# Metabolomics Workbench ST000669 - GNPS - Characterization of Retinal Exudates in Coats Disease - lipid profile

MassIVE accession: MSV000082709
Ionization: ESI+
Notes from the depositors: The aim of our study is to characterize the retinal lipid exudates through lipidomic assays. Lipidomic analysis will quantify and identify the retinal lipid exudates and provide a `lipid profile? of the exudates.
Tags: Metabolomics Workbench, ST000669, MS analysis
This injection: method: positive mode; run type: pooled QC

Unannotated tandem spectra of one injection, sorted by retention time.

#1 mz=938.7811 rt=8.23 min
+++ (>40%): 391.285; 548.501 | ++ (10-40%): 149.024; 419.352; 475.415; 938.777 | + (<10%): 149.060; 167.035; 167.069; 261.150; 279.161; 408.311; 531.473; 851.678

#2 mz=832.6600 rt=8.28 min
+++ (>40%): 832.659 | ++ (10-40%): 774.633 | + (<10%): 184.074; 385.274; 448.355; 597.485; 612.605; 630.617; 649.515; 670.657; 691.603; 773.508; 797.664; 803.120

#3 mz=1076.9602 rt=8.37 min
+++ (>40%): 475.413; 548.503 | ++ (10-40%): 419.351; 529.461; 531.475; 1076.955 | + (<10%): 149.059; 167.070; 530.463; 1059.928

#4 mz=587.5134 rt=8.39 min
+++ (>40%): 59.063; 587.513

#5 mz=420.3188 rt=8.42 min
+++ (>40%): 420.321 | ++ (10-40%): 325.045; 411.311 | + (<10%): 149.022; 162.939; 252.982; 284.977; 294.977; 297.010; 312.989; 313.003; 402.151; 403.150

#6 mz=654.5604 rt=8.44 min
+++ (>40%): 355.286; 381.298; 636.628 | ++ (10-40%): 282.277; 383.320; 409.330; 437.362; 465.393; 521.464; 549.479; 549.504; 577.512; 618.617; 619.569

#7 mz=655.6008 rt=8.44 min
+++ (>40%): 356.290; 382.296; 550.486; 637.625 | ++ (10-40%): 59.063; 265.267; 355.282; 383.309; 384.313; 410.335; 438.344; 578.510; 620.549; 638.302

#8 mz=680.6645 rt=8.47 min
+++ (>40%): 680.664 | ++ (10-40%): 59.062; 383.317; 663.450 | + (<10%): 381.300; 407.316; 463.374; 495.262; 551.329; 575.500; 603.541; 604.609; 607.366; 607.400

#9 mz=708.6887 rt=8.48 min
+++ (>40%): 708.688 | ++ (10-40%): 59.062 | + (<10%): 60.062; 184.073; 264.277; 318.194; 414.272; 632.606; 649.560; 663.424; 667.207; 673.600; 706.426; 706.454

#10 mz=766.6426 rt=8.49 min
+++ (>40%): 493.387; 766.654 | ++ (10-40%): 184.074; 467.374; 577.518 | + (<10%): 59.065; 579.524; 580.531; 707.487; 707.514; 736.589; 749.489; 749.505; 749.586

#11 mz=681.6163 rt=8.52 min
+++ (>40%): 59.063; 576.504; 664.455 | ++ (10-40%): 381.300; 382.301; 383.315; 384.317; 407.319; 408.322; 496.270; 552.328; 605.608; 608.388 | + (<10%): 604.529

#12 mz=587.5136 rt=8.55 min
+++ (>40%): 59.062; 587.505 | + (<10%): 264.272; 552.504

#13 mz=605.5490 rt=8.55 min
+++ (>40%): 605.552 | ++ (10-40%): 264.265; 265.271 | + (<10%): 223.052; 236.239; 279.116; 282.277; 293.214

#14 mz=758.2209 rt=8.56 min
+++ (>40%): 758.220 | ++ (10-40%): 281.051; 503.106 | + (<10%): 147.066; 184.073; 207.033; 221.084; 299.062; 326.965; 341.018; 355.069; 415.037; 429.090; 474.998

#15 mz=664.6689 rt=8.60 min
+++ (>40%): 664.665 | ++ (10-40%): 59.062; 629.528; 646.630 | + (<10%): 279.290; 369.347; 370.342; 552.317; 606.615; 608.385; 646.655; 647.430; 647.537; 647.650

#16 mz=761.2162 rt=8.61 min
+++ (>40%): 761.215 | ++ (10-40%): 184.072 | + (<10%): 185.078; 222.084; 281.051; 282.050; 283.053; 357.057; 417.041; 430.083; 431.087; 504.098; 505.105; 506.109

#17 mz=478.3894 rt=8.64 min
+++ (>40%): 88.113; 427.830 | ++ (10-40%): 418.827; 478.389 | + (<10%): 88.075; 162.947; 264.272; 418.327; 426.327; 427.323; 427.804; 436.831

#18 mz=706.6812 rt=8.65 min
+++ (>40%): 706.678 | ++ (10-40%): 59.063 | + (<10%): 184.070; 385.348; 407.304; 409.329; 409.361; 411.348; 489.392; 547.474; 573.474; 630.623; 671.554; 689.578

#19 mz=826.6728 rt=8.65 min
+++ (>40%): 826.668 | ++ (10-40%): 184.073; 815.696 | + (<10%): 643.613; 646.636; 654.606; 654.629; 766.618; 767.597; 778.603; 797.116; 808.696; 816.651; 816.705

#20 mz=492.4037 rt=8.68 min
+++ (>40%): 102.128 | ++ (10-40%): 307.099; 363.159; 475.289; 492.397 | + (<10%): 251.052; 307.117; 363.172; 419.237

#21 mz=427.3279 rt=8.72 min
+++ (>40%): 427.329 | ++ (10-40%): 162.945; 264.267; 418.323 | + (<10%): 83.086; 185.120; 222.793; 222.898; 227.178; 240.031; 262.984; 295.197

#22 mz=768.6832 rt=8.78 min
+++ (>40%): 768.679 | ++ (10-40%): 88.113; 184.073; 579.536 | + (<10%): 89.116; 310.314; 335.209; 467.375; 495.406; 585.535; 627.533; 703.531; 709.501; 709.542

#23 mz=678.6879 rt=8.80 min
+++ (>40%): 678.684 | ++ (10-40%): 59.062; 369.349 | + (<10%): 273.263; 367.340; 379.328; 580.543; 602.639; 643.559; 643.584; 660.637; 660.661; 661.427; 661.466

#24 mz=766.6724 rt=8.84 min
+++ (>40%): 766.666 | ++ (10-40%): 88.112; 184.073 | + (<10%): 59.062; 102.131; 209.086; 291.234; 493.377; 580.533; 581.526; 581.548; 583.514; 707.495; 749.491

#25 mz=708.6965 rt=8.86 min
+++ (>40%): 708.693 | ++ (10-40%): 59.063 | + (<10%): 264.268; 409.329; 411.347; 435.346; 437.359; 463.375; 491.410; 519.438; 547.471; 575.500; 632.630; 650.649

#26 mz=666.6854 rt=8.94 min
+++ (>40%): 648.652; 649.303 | ++ (10-40%): 59.063; 268.304; 311.294; 369.352; 630.623; 630.673; 631.559; 648.620; 649.277; 649.325; 649.558; 656.637

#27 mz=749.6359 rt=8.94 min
+++ (>40%): 749.636 | ++ (10-40%): 59.062; 632.630 | + (<10%): 59.087; 184.071; 185.083; 264.257; 264.272; 432.332; 432.364; 433.358; 450.355; 632.672; 650.641

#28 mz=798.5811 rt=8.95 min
+++ (>40%): 391.286 | ++ (10-40%): 149.022; 167.033; 184.072; 279.153 | + (<10%): 57.082; 113.132; 261.152; 408.298; 694.607; 758.577

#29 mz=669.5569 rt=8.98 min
+++ (>40%): 369.353; 669.565 | ++ (10-40%): 301.214 | + (<10%): 147.114; 161.131; 175.149; 215.178; 219.216; 229.192; 279.094; 367.333; 370.329; 634.564; 634.587

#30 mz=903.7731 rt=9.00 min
+++ (>40%): 903.769 | ++ (10-40%): 184.073; 816.701 | + (<10%): 59.062; 185.076; 575.507; 576.513; 604.464; 630.483; 815.705; 844.612; 868.698; 868.726; 886.724

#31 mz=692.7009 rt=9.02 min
+++ (>40%): 692.699 | ++ (10-40%): 59.063; 517.466 | + (<10%): 278.282; 369.350; 413.268; 414.269; 616.649; 657.576; 657.599; 674.637; 675.558; 675.600

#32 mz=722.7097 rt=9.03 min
+++ (>40%): 722.708 | ++ (10-40%): 59.062 | + (<10%): 88.113; 369.351; 425.364; 463.371; 505.416; 547.473; 607.572; 646.637; 664.658; 704.681; 704.706; 705.504

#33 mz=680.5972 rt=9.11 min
+++ (>40%): 369.351 | ++ (10-40%): 367.339; 607.399; 645.562; 663.450 | + (<10%): 147.117; 161.132; 243.208; 277.215; 439.204; 495.254; 495.269; 551.325; 662.664

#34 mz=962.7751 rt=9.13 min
+++ (>40%): 601.516; 927.737 | ++ (10-40%): 625.515; 904.703 | + (<10%): 339.288; 575.504; 599.506; 623.505; 627.537; 645.493; 647.490; 649.513; 671.474; 904.737

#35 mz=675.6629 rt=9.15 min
+++ (>40%): 640.626 | ++ (10-40%): 360.351; 675.657 | + (<10%): 658.634

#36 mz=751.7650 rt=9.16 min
+++ (>40%): 59.063; 88.113; 751.757 | ++ (10-40%): 646.627; 710.369; 710.403 | + (<10%): 89.120; 102.131; 184.078; 369.348; 664.634; 664.665; 664.689; 710.341

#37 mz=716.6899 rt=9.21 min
+++ (>40%): 59.063; 716.687 | + (<10%): 699.586; 714.439

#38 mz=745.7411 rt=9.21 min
+++ (>40%): 88.113; 745.737 | + (<10%): 88.085; 184.077; 370.352; 519.419

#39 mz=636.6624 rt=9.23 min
+++ (>40%): 636.661 | ++ (10-40%): 268.302; 282.314; 618.651 | + (<10%): 286.299; 368.380; 368.405; 556.446; 563.468; 601.602; 618.708; 619.608; 619.638; 619.656

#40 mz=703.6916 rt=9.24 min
+++ (>40%): 184.074; 703.694 | + (<10%): 124.994; 317.207; 335.215; 343.258; 344.259; 369.335; 369.355; 685.533; 686.583

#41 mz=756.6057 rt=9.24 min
+++ (>40%): 756.605 | ++ (10-40%): 337.241; 696.583 | + (<10%): 184.074; 355.251; 369.348; 397.293; 416.316; 636.544; 754.187

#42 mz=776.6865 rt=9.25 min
+++ (>40%): 88.114; 776.692 | ++ (10-40%): 184.071 | + (<10%): 111.094; 119.025; 198.085; 575.487; 577.498; 577.518; 741.756; 758.610; 758.628; 759.619; 759.659

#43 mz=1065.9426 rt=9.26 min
+++ (>40%): 391.284; 640.629 | ++ (10-40%): 149.023; 675.662; 1065.945 | + (<10%): 167.033; 261.148; 279.160; 360.353; 408.314; 658.640

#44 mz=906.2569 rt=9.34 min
+++ (>40%): 906.256 | ++ (10-40%): 355.070; 429.088 | + (<10%): 207.031; 221.084; 266.998; 281.049; 295.103; 341.018; 400.986; 415.032; 503.107; 577.124; 889.226

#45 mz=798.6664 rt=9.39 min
+++ (>40%): 391.284; 575.501 | ++ (10-40%): 149.023; 279.159; 501.396; 525.394 | + (<10%): 113.132; 161.132; 167.034; 184.073; 261.149; 408.313; 499.375; 527.411

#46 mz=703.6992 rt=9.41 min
+++ (>40%): 184.073 | + (<10%): 125.002; 615.484; 685.550; 701.420

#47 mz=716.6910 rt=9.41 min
+++ (>40%): 716.689 | ++ (10-40%): 59.063 | + (<10%): 356.973; 443.384; 468.430; 470.435; 497.451; 498.434; 498.454; 699.453

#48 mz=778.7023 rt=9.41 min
+++ (>40%): 743.615 | ++ (10-40%): 88.113; 221.047; 237.042; 473.328; 491.336; 731.583; 761.638 | + (<10%): 59.062; 193.017; 209.012; 461.290; 603.516; 761.686

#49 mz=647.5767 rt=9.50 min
+++ (>40%): 279.233; 369.353 | ++ (10-40%): 161.134; 359.299; 367.342; 439.362; 630.625 | + (<10%): 165.164; 263.231; 369.330; 467.395

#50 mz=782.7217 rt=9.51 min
+++ (>40%): 184.074; 782.717 | ++ (10-40%): 88.114; 551.505 | + (<10%): 125.001; 523.464; 523.480; 599.511; 723.484; 747.630; 780.065

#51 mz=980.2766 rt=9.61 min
+++ (>40%): 980.275 | ++ (10-40%): 429.088; 503.107 | + (<10%): 221.084; 281.051; 295.104; 299.061; 341.018; 355.070; 369.123; 415.035; 655.496; 963.250; 963.722

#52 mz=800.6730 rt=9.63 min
+++ (>40%): 577.518; 800.668 | ++ (10-40%): 527.410 | + (<10%): 161.135; 184.073; 264.265; 391.286; 392.292; 393.292; 501.393; 520.501; 782.726; 795.634

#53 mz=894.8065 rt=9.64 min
+++ (>40%): 577.518; 596.475; 597.480; 598.490; 599.492; 603.532; 877.714 | ++ (10-40%): 575.503; 579.531; 595.476; 859.759 | + (<10%): 261.219; 605.546; 621.533

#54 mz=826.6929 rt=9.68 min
+++ (>40%): 527.405; 603.529; 821.660 | ++ (10-40%): 184.072; 525.396; 529.421; 541.402; 768.584; 808.734; 809.659; 809.743 | + (<10%): 161.134; 767.602; 824.443

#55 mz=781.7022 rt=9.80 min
+++ (>40%): 781.697 | ++ (10-40%): 59.063 | + (<10%): 184.073; 467.408; 493.421; 495.439; 521.436; 549.478; 577.511; 577.539; 580.532; 722.448; 722.501; 746.615

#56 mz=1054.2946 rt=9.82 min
+++ (>40%): 1054.289 | ++ (10-40%): 355.069; 429.087; 503.105 | + (<10%): 207.032; 221.083; 281.050; 295.103; 299.061; 341.018; 369.121; 415.034; 577.125; 1037.266

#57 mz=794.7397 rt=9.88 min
+++ (>40%): 494.429; 495.434; 496.442; 497.446; 520.444; 521.447; 548.477; 549.475; 576.505; 577.508 | ++ (10-40%): 519.436; 522.459; 523.461; 605.537

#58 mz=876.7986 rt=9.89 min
+++ (>40%): 876.790 | ++ (10-40%): 102.128 | + (<10%): 184.074; 575.502; 577.523; 601.521; 603.538; 788.618; 789.610; 789.633; 817.604; 858.820; 859.750; 859.811

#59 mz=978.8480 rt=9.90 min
+++ (>40%): 978.845 | ++ (10-40%): 102.128 | + (<10%): 60.082; 88.117; 369.353; 600.500; 603.526; 925.742; 925.803; 943.722; 943.788; 943.815; 961.751; 961.811

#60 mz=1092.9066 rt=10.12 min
+++ (>40%): 1057.876; 1092.912 | ++ (10-40%): 451.247; 491.315; 703.524; 787.583; 973.821 | + (<10%): 245.081; 479.246; 497.364; 535.307; 761.589; 761.617; 767.653

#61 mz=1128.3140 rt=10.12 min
+++ (>40%): 1128.311 | ++ (10-40%): 355.069; 429.087 | + (<10%): 207.032; 221.084; 281.050; 295.103; 341.019; 369.122; 415.036; 503.106; 577.123; 651.142; 1111.281

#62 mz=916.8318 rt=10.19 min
+++ (>40%): 916.823 | ++ (10-40%): 88.113; 605.548 | + (<10%): 59.063; 601.518; 603.532; 815.703; 899.760

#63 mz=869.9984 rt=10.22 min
+++ (>40%): 575.498; 597.494; 782.545; 782.574; 853.724 | ++ (10-40%): 184.074; 313.272; 549.478; 549.505; 571.466; 573.493; 596.485; 624.515; 768.590

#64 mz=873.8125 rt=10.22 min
+++ (>40%): 574.489; 575.499; 576.502; 599.500; 600.503; 856.741 | ++ (10-40%): 573.486; 577.517; 578.519; 601.518; 602.520; 838.732 | + (<10%): 261.221; 263.237

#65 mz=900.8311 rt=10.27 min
+++ (>40%): 600.506; 601.510; 602.521; 603.524; 883.764 | ++ (10-40%): 599.501; 604.537; 605.541; 627.524 | + (<10%): 575.501; 576.506; 577.509; 626.521; 865.751

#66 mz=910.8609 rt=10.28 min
+++ (>40%): 589.516; 892.840; 893.757 | ++ (10-40%): 563.503; 577.518; 591.534; 611.501; 612.608; 613.518; 623.504; 625.517; 630.615; 637.520; 828.706

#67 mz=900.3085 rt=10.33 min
+++ (>40%): 577.518; 578.522; 599.501; 600.505; 601.516; 602.522; 603.529; 882.759 | ++ (10-40%): 576.502; 579.523; 604.536; 625.517; 626.519; 883.764

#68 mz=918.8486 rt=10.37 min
+++ (>40%): 613.891; 614.894; 918.843 | ++ (10-40%): 88.113 | + (<10%): 612.882; 615.896

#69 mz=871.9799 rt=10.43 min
+++ (>40%): 573.486; 575.499; 599.500 | ++ (10-40%): 184.075; 313.268; 551.491; 572.571; 574.590; 576.512; 577.515; 598.485; 601.519; 784.585; 855.747

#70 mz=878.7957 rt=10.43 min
+++ (>40%): 878.796 | ++ (10-40%): 577.507; 578.512; 579.517; 580.527; 604.526; 605.528 | + (<10%): 575.501; 576.506; 581.530; 602.522; 603.526; 606.543; 861.776

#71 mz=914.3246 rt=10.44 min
+++ (>40%): 914.323 | ++ (10-40%): 609.866; 610.872; 611.877; 612.884 | + (<10%): 608.859; 613.890; 614.891; 895.864

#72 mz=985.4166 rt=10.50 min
+++ (>40%): 985.413 | ++ (10-40%): 88.113; 102.129 | + (<10%): 60.082; 89.117; 103.131; 129.105; 602.517; 827.695; 851.765; 879.714; 898.698; 903.743

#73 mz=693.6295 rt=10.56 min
+++ (>40%): 370.355; 371.358; 693.624 | ++ (10-40%): 369.350; 372.362 | + (<10%): 135.117; 147.117; 148.120; 149.130; 161.131; 162.136; 175.147; 244.212; 676.597

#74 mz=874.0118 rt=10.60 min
+++ (>40%): 575.502; 577.518; 601.518 | ++ (10-40%): 576.509; 599.502; 600.507; 786.602; 856.746; 857.762 | + (<10%): 573.488; 574.488; 578.528; 603.537; 838.725

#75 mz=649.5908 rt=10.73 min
+++ (>40%): 649.592 | ++ (10-40%): 361.311; 369.349 | + (<10%): 81.071; 189.170; 259.231; 261.265; 273.257; 301.287; 347.299; 373.312; 387.319; 537.459; 562.403

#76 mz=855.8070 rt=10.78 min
+++ (>40%): 855.804 | ++ (10-40%): 552.508; 553.510; 554.512; 580.540; 581.542; 582.545 | + (<10%): 239.238; 240.239; 551.502; 579.533; 608.567; 609.568; 610.572

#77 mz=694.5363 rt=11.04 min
+++ (>40%): 369.351; 397.383; 579.532 | ++ (10-40%): 694.534 | + (<10%): 147.115; 161.133; 189.159; 233.224; 370.357; 677.624

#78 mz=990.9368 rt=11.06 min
+++ (>40%): 990.937 | ++ (10-40%): 102.128 | + (<10%): 60.083; 88.114; 623.525; 645.620

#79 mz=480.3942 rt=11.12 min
+++ (>40%): 88.113; 480.396 | ++ (10-40%): 89.116 | + (<10%): 90.121; 167.031; 372.968

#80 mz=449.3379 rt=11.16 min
+++ (>40%): 59.063 | + (<10%): 59.086

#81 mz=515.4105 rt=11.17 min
+++ (>40%): 88.114; 102.124; 143.017; 329.210; 455.215 | ++ (10-40%): 115.021; 515.409 | + (<10%): 89.118

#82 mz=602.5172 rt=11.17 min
+++ (>40%): 88.113; 602.516 | + (<10%): 212.125; 441.324

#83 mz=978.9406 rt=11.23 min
+++ (>40%): 978.935 | ++ (10-40%): 88.113 | + (<10%): 102.126; 633.629; 696.604; 918.559; 943.766; 943.818; 961.748; 961.819; 975.761

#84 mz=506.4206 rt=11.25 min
+++ (>40%): 116.144 | ++ (10-40%): 88.114; 506.422 | + (<10%): 74.099; 102.128

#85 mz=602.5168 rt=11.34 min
+++ (>40%): 88.113; 602.513 | + (<10%): 102.129; 212.113; 212.130; 272.947; 483.372; 537.238; 555.281

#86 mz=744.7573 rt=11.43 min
+++ (>40%): 447.494; 727.731; 744.759 | ++ (10-40%): 184.072 | + (<10%): 85.104; 97.103; 111.117; 279.225; 298.270; 433.411; 436.182; 464.520; 503.482; 603.540

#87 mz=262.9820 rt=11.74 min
+++ (>40%): 104.992; 262.981 | ++ (10-40%): 82.999; 101.008; 143.020; 143.055; 203.076; 203.113 | + (<10%): 101.950; 143.037; 161.031; 161.065; 162.006; 180.980

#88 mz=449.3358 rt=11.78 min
+++ (>40%): 59.063; 449.339 | + (<10%): 102.128; 388.991; 405.029

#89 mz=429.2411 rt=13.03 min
+++ (>40%): 429.239 | + (<10%): 88.112; 98.982; 102.130; 165.090; 205.120; 264.992; 295.193; 308.963; 320.204; 324.990; 341.010; 346.987; 368.984

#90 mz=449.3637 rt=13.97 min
+++ (>40%): 59.062

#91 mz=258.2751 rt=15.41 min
+++ (>40%): 88.113; 98.976; 157.016; 158.011; 241.003 | ++ (10-40%): 58.067; 156.933; 175.987; 213.993; 217.052; 223.166; 223.974; 240.272; 241.216

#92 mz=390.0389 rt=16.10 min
+++ (>40%): 267.000; 276.893; 294.906; 332.142; 346.023; 349.058; 355.070; 355.284 | ++ (10-40%): 88.113; 201.148; 239.059; 264.017; 271.940; 314.126

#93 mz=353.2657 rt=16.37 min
+++ (>40%): 353.266 | ++ (10-40%): 232.919 | + (<10%): 59.063; 86.097; 98.977; 149.020; 250.935; 256.967; 262.094; 292.861; 292.973; 292.991; 293.066; 336.236

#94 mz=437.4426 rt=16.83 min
+++ (>40%): 88.113; 256.964; 437.447 | ++ (10-40%): 149.022; 274.975; 316.985; 350.345; 377.200; 377.244; 420.321 | + (<10%): 102.126; 150.026; 392.285; 402.329
